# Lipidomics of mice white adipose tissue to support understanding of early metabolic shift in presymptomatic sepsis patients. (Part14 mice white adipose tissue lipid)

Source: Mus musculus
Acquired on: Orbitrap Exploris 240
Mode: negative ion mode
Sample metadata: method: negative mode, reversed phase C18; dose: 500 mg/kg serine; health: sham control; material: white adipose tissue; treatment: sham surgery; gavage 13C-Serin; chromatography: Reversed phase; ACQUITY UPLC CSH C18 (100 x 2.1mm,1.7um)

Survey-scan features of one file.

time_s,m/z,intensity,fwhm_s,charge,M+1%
800,729.552,2.3e5,3,-,-
800,261.892,1.8e5,16,-,-
800,299.002,1.7e5,8,-,-
800,1146.095,1.6e5,7,-,-
801,1232.201,1.1e6,13,-,-
801,609.557,5.4e5,5,1,45
801,1182.202,4.0e5,6,-,-
801,626.548,2.1e5,3,-,-
802,873.670,9.6e5,4,1,53
802,846.622,7.8e5,4,1,44
802,1236.147,4.2e5,8,-,-
802,1033.160,4.2e5,4,-,-
802,1294.165,3.7e5,13,-,-
802,1239.168,3.5e5,17,-,-
802,378.918,3.4e5,34,-,-
802,1100.194,2.2e5,9,-,-
802,1311.072,2.1e5,9,-,-
802,1118.056,2.1e5,5,-,-
802,1234.195,3.8e5,8,-,-
802,1243.076,3.1e5,6,-,-
802,1116.059,2.5e5,8,-,-
802,1132.134,2.0e5,7,-,-
802,1260.136,1.9e5,8,1,115
803,1163.216,1.0e6,4,-,-
803,770.570,7.6e5,4,1,45
803,1252.104,5.0e5,8,1,68
803,1156.185,4.6e5,7,-,-
803,1250.104,4.1e5,12,1,96
803,221.025,3.4e5,14,-,-
803,792.611,3.2e5,5,1,53
803,1100.158,2.3e5,3,-,-
803,1017.197,8.2e5,6,-,-
803,1152.022,7.0e5,5,1,65
803,1097.158,3.5e5,5,1,100
803,1117.055,3.2e5,5,-,-
803,1225.184,2.3e5,7,-,-
804,1160.054,1.2e6,5,1,107
804,802.575,1.1e6,4,1,51
804,1170.084,7.3e5,5,1,111
804,953.125,6.6e5,5,1,81
804,911.647,4.3e5,5,1,64
804,846.563,3.8e5,4,1,71
804,847.656,3.5e5,4,-,-
804,870.562,2.3e5,3,-,-
804,1115.057,2.2e5,6,-,-
805,1150.024,4.3e5,5,1,105
805,1214.154,4.0e5,14,1,80
805,943.204,3.0e5,3,-,-
805,1122.206,2.4e5,10,-,-
805,833.188,1.9e5,3,-,-
805,1177.094,1.8e5,5,-,-
805,1019.222,9.3e5,3,-,-
805,1021.220,7.6e5,3,1,47
805,743.138,5.5e5,5,-,-
805,1159.165,2.7e5,7,-,-
806,995.259,1.3e6,3,1,82
806,1018.196,2.8e5,5,-,-
806,817.158,1.7e5,11,-,-
807,818.628,2.2e5,4,-,-
807,692.339,5.6e5,3,-,-
807,1242.074,3.3e5,12,-,-
808,624.557,4.4e5,4,-,-
808,1125.173,3.4e5,5,-,-
808,1099.096,2.9e5,5,-,-
808,1104.160,1.7e5,3,-,-
809,1153.187,1.3e6,12,1,74
809,1033.184,1.2e6,4,1,70
809,1037.195,9.1e5,4,1,102
809,1024.177,7.6e5,3,-,-
809,1205.100,6.5e5,3,1,117
809,1215.130,6.2e5,3,1,97
809,807.103,5.5e5,3,-,-
809,1056.093,5.1e5,3,1,89
809,1204.099,5.0e5,3,-,-
809,973.190,3.8e5,3,-,-
809,1055.092,3.6e5,8,-,-
809,1240.075,2.8e5,12,-,-
809,225.897,1.6e5,5,-,-
809,1151.189,1.0e6,12,1,102
809,702.544,3.7e5,4,1,48
809,1244.074,3.2e5,10,1,60
809,1186.179,2.7e5,3,-,-
809,231.932,1.6e5,16,-,-
810,1126.176,3.0e5,7,1,73
810,1087.214,2.4e5,3,-,-
810,1124.168,2.1e5,5,-,-
810,1009.126,1.8e5,3,1,102
811,1265.229,2.9e5,6,-,-
811,1312.070,2.6e5,16,1,75
811,1211.157,2.4e5,4,-,-
811,1303.202,1.7e5,3,-,-
811,1032.091,1.4e6,3,1,62
811,1030.094,7.9e5,3,1,103
811,833.189,7.7e5,3,-,-
811,746.138,5.9e5,3,-,-
811,1050.152,4.8e5,3,1,97
811,1267.227,4.4e5,6,-,-
811,1160.166,2.2e5,7,-,-
812,796.546,7.1e5,4,-,-
812,835.187,5.7e5,3,-,-
812,1212.157,3.6e5,5,-,-
813,1120.142,1.5e6,3,1,73
813,758.570,4.5e5,3,-,-
813,1279.102,4.2e5,3,-,-
813,1108.118,3.9e5,3,-,-
813,1327.193,2.8e5,9,-,-
813,864.534,2.6e5,5,-,-
813,1128.174,1.2e6,3,1,93
813,1118.144,8.6e5,3,1,75
813,1112.248,8.5e5,3,-,-
813,1180.198,7.3e5,15,-,-
813,754.575,3.7e5,3,-,-
813,872.682,1.9e5,3,-,-
814,949.162,6.7e5,3,1,81
814,1139.204,6.1e5,3,1,93
814,935.203,3.7e5,3,-,-
815,847.645,1.1e6,5,1,52
815,993.649,9.5e5,5,1,49
815,921.150,8.4e5,3,1,85
815,915.629,5.3e5,6,-,-
815,1071.167,1.1e6,3,1,71
815,987.632,8.9e5,3,-,-
815,874.665,6.8e5,4,-,-
815,1222.184,5.0e5,6,1,120
816,203.074,9.5e5,6,-,-
816,877.213,9.5e5,3,1,86
816,936.111,5.0e5,9,-,-
816,227.492,4.4e5,5,-,-
816,1132.135,4.3e5,5,-,-
816,804.590,4.2e5,5,-,-
816,984.621,3.2e5,6,-,-
816,1199.285,1.5e6,3,-,-
816,298.047,1.3e6,3,-,-
816,201.071,7.7e5,3,-,-
816,1176.109,6.1e5,3,-,-
816,299.044,4.9e5,4,-,-
816,1103.182,3.8e5,9,-,-
816,1030.608,3.1e5,5,-,-
817,821.631,9.0e5,5,1,39
817,833.188,5.3e5,3,1,81
817,1221.182,5.0e5,5,-,-
818,861.183,1.5e6,3,1,61
818,967.633,1.0e6,4,1,52
818,1291.172,6.1e5,8,-,-
818,1133.135,5.5e5,3,-,-
818,1035.623,4.2e5,4,-,-
818,976.582,3.2e5,3,-,-
818,1097.201,1.3e6,5,1,91
818,639.128,5.3e5,3,-,-
818,889.196,3.1e5,3,-,-
818,790.145,2.6e5,3,-,-
819,1153.187,1.1e6,5,1,96
819,1252.146,6.4e5,3,1,107
819,943.204,5.5e5,3,1,91
819,941.204,4.9e5,4,-,-
819,937.109,4.3e5,9,-,-
820,1254.148,1.2e6,8,1,81
820,1151.188,7.5e5,5,-,-
820,1181.186,5.1e5,16,1,59
820,942.205,5.1e5,3,-,-
820,1022.218,5.0e5,5,-,-
820,1080.186,1.8e5,5,-,-
820,870.667,7.3e5,4,1,45
820,1227.224,5.8e5,3,1,116
820,860.638,5.6e5,5,1,61
820,1290.176,5.3e5,7,-,-
820,1213.159,2.7e5,9,-,-
820,1293.166,2.6e5,12,-,-
820,1131.261,2.6e5,3,1,69
820,1240.162,1.6e5,3,-,-
821,1367.154,5.0e5,6,-,-
821,780.590,3.0e5,5,1,59
821,1130.265,1.9e5,5,-,-
821,1414.155,1.7e5,4,1,94
822,206.973,1.1e6,16,-,-
822,754.575,9.7e5,4,1,44
822,1370.151,5.7e5,5,1,54
822,834.622,5.3e5,3,1,39
822,912.638,3.5e5,4,1,53
822,491.359,3.3e5,8,1,35
822,755.489,3.2e5,3,-,-
822,1100.272,3.0e5,7,-,-
822,1323.106,3.0e5,3,1,113
822,239.949,2.6e5,10,-,-
822,822.563,2.0e5,3,-,-
822,226.966,1.9e5,14,-,-
822,1327.102,1.8e5,3,-,-
822,1387.161,1.7e5,6,1,72
822,683.527,1.1e6,4,1,41
822,764.385,5.1e5,4,1,40
822,754.356,4.9e5,4,1,44
822,682.530,2.5e5,5,-,-
822,751.515,2.3e5,2,-,-
822,371.066,2.2e5,6,-,-
822,225.897,2.0e5,14,-,-
822,758.352,1.8e5,3,-,-
822,1324.308,1.8e5,7,-,-
823,1009.130,6.4e5,11,1,75
823,1102.184,5.7e5,14,-,-
823,861.671,2.6e5,3,-,-
823,421.226,2.2e5,10,-,-
823,1215.166,2.0e5,3,-,-
823,297.153,1.7e5,14,-,-
823,1214.162,1.6e5,3,-,-
823,210.950,1.5e5,14,-,-
824,1084.148,6.5e5,3,-,-
824,1205.061,5.9e5,5,1,118
824,1076.114,4.7e5,3,1,63
824,1253.066,4.0e5,4,1,59
824,1295.110,3.1e5,8,1,121
824,1065.221,3.1e5,3,-,-
824,1094.175,3.0e5,3,-,-
824,1251.064,2.9e5,4,1,106
824,1104.183,2.1e5,6,-,-
824,1096.177,1.6e5,3,-,-
824,1326.195,4.5e5,15,1,87
825,242.943,7.0e5,15,-,-
825,1051.152,4.7e5,4,1,93
825,311.169,4.4e5,439,-,-
825,304.914,3.8e5,15,-,-
825,310.931,3.5e5,14,-,-
825,1085.218,3.4e5,5,1,104
825,1427.117,3.2e5,15,-,-
825,715.572,2.7e5,3,-,-
825,1337.066,2.6e5,5,1,108
825,514.893,2.3e5,7,-,-
825,316.948,2.2e5,13,-,-
825,205.988,2.0e5,14,-,-
825,1391.291,1.8e5,5,-,-
825,964.211,1.8e5,4,-,-
825,1341.065,1.7e5,9,-,-
826,521.082,1.1e6,4,1,45
826,861.183,8.7e5,4,1,82
826,709.543,7.5e5,5,1,58
826,780.372,5.3e5,5,1,43
826,1428.120,4.7e5,14,1,110
826,378.918,3.7e5,15,-,-
826,661.110,3.7e5,4,1,35
826,833.188,3.3e5,3,1,46
826,781.505,3.2e5,5,-,-
826,1192.226,2.8e5,3,-,-
826,1027.247,2.5e5,3,1,59
826,288.937,2.3e5,15,-,-
826,446.905,2.3e5,10,-,-
826,708.546,2.1e5,5,-,-
826,231.932,2.0e5,15,-,-
826,508.876,1.7e5,15,-,-
826,790.400,5.2e5,5,1,63
826,1191.097,4.9e5,4,1,109
826,1050.150,4.4e5,5,-,-
826,977.230,4.3e5,4,1,77
826,1431.118,2.9e5,14,-,-
826,440.889,2.8e5,16,-,-
826,371.901,2.6e5,8,-,-
826,439.888,1.7e5,13,-,-
826,790.145,1.6e5,7,-,-
827,1154.193,7.3e5,5,1,83
827,878.125,4.7e5,4,1,87
827,1203.283,2.6e5,3,-,-
827,1205.281,2.2e5,3,-,-
828,1039.215,1.0e6,7,1,97
828,1040.122,2.4e5,5,-,-
828,1042.122,2.3e5,5,1,88
828,756.591,2.0e5,4,-,-
828,787.074,1.7e5,6,-,-
828,1182.200,1.6e5,3,-,-
828,772.585,9.9e5,5,1,51
828,628.544,7.7e5,3,1,44
828,655.563,5.7e5,4,1,45
828,664.588,5.4e5,3,-,-
828,1323.106,3.7e5,4,1,111
828,1077.188,2.7e5,6,1,78
828,1174.108,2.5e5,3,1,59
828,1076.189,2.3e5,6,-,-
828,706.560,2.2e5,3,-,-
828,840.573,2.1e5,3,-,-
828,207.837,2.0e5,12,-,-
828,1186.130,1.9e5,3,-,-
829,995.077,1.6e5,5,-,-
829,859.690,1.2e6,5,1,60
829,1102.253,1.0e6,3,-,-
829,1101.254,8.5e5,3,-,-
829,854.672,5.3e5,4,1,53
829,1096.219,5.2e5,4,-,-
829,1104.254,4.7e5,3,-,-
829,1390.002,4.4e5,5,1,81
829,1114.228,2.2e5,4,-,-
829,1340.067,2.1e5,10,-,-
829,1103.182,2.0e5,5,-,-
829,1388.003,2.0e5,5,1,129
829,569.086,1.8e5,7,-,-
829,1144.133,1.8e5,5,-,-
829,1440.190,1.8e5,6,1,77
829,849.111,1.6e5,12,-,-
830,1091.221,1.3e6,3,1,103
830,1145.092,1.1e6,4,1,106
830,567.088,7.6e5,3,-,-
830,461.116,6.8e5,5,1,40
830,1173.224,6.7e5,3,-,-
830,803.105,5.9e5,4,1,74
830,1400.032,5.0e5,4,1,72
830,1011.201,4.5e5,4,-,-
830,1010.130,4.4e5,4,-,-
830,1037.234,4.4e5,3,1,75
830,622.578,4.0e5,3,-,-
830,893.155,3.4e5,4,-,-
830,1380.108,3.2e5,5,1,96
830,894.156,3.2e5,3,1,90
830,1398.033,3.2e5,4,1,91
830,1057.046,3.1e5,5,1,58
830,1014.199,2.9e5,3,-,-
830,221.025,2.5e5,15,-,-
830,996.078,2.2e5,9,1,60
830,1379.107,2.2e5,5,-,-
830,927.677,2.0e5,5,1,77
831,828.656,8.7e5,4,1,49
831,833.674,6.7e5,5,1,60
831,1247.219,6.0e5,5,1,121
831,1163.218,4.8e5,4,-,-
831,818.627,2.8e5,3,1,34
831,896.644,1.8e5,3,-,-
831,1161.223,3.9e5,4,-,-
831,735.558,2.8e5,4,1,61
831,1472.342,2.2e5,3,-,-
831,1280.297,2.2e5,3,-,-
831,1415.161,2.0e5,4,-,-
831,1432.120,2.0e5,12,-,-
831,1278.301,1.7e5,3,-,-
831,1474.342,1.6e5,3,-,-
832,1263.138,9.1e5,10,1,108
832,1312.179,2.7e5,4,-,-
832,219.845,2.6e5,8,-,-
832,806.387,2.0e5,3,-,-
832,1379.220,2.0e5,11,-,-
833,707.594,1.1e6,3,1,47
833,758.591,6.4e5,3,-,-
833,1192.224,2.1e5,3,-,-
833,1305.211,1.9e5,7,-,-
833,654.560,4.5e5,3,-,-
833,1303.212,2.8e5,5,-,-
833,1381.219,2.4e5,7,1,85
833,1353.194,1.8e5,3,-,-
833,1355.192,1.8e5,5,-,-
834,871.690,5.3e5,4,-,-
834,1343.190,3.0e5,5,-,-
834,1388.171,2.6e5,7,1,111
835,1039.232,1.3e6,3,1,73
835,1347.229,1.3e6,5,1,99
835,1038.235,1.2e6,4,-,-
835,1037.234,1.2e6,3,-,-
835,1011.200,9.0e5,6,1,93
835,981.649,8.5e5,6,1,58
835,201.071,5.1e5,5,-,-
835,835.645,4.8e5,5,-,-
835,975.632,3.7e5,5,1,76
835,895.155,2.7e5,4,-,-
835,951.234,1.4e6,3,-,-
835,1273.303,1.1e6,3,1,108
835,1014.199,6.7e5,4,1,33
835,227.494,4.5e5,4,-,-
835,1099.272,3.3e5,7,-,-
835,1270.225,3.3e5,27,-,-
835,792.142,3.2e5,5,-,-
835,1043.621,3.0e5,5,-,-
836,1101.188,9.1e5,4,-,-
836,1103.253,9.0e5,4,1,60
836,203.074,7.2e5,5,-,-
836,1101.260,6.6e5,4,1,97
836,1325.193,5.9e5,7,-,-
836,903.633,4.7e5,5,-,-
836,1111.606,4.4e5,5,-,-
836,836.649,4.2e5,5,1,50
836,1049.637,4.1e5,5,1,59
836,1293.199,3.8e5,5,-,-
836,862.665,3.4e5,5,-,-
836,893.155,3.2e5,3,-,-
836,1156.185,3.0e5,8,-,-
836,1185.193,2.7e5,5,-,-
836,1183.196,2.4e5,5,-,-
837,1346.227,1.2e6,5,-,-
837,1349.226,1.1e6,5,1,60
837,1341.190,7.8e5,7,-,-
837,936.111,5.4e5,4,-,-
837,937.108,5.3e5,4,-,-
837,935.113,5.1e5,4,-,-
837,609.557,2.8e5,5,-,-
837,729.178,2.0e5,7,-,-
837,1336.197,1.5e6,7,1,117
837,671.099,5.3e5,5,1,51
837,1386.168,2.6e5,3,1,98
838,1278.102,1.5e6,13,-,-
838,1280.100,1.2e6,11,1,72
838,1212.222,3.2e5,3,1,119
838,1325.104,2.7e5,3,-,-
838,1380.222,2.4e5,13,1,124
838,1313.184,2.4e5,4,-,-
838,1111.307,1.6e5,3,-,-
839,1194.161,1.3e6,3,1,84
839,858.667,9.9e5,4,1,66
839,1183.268,8.4e5,3,1,113
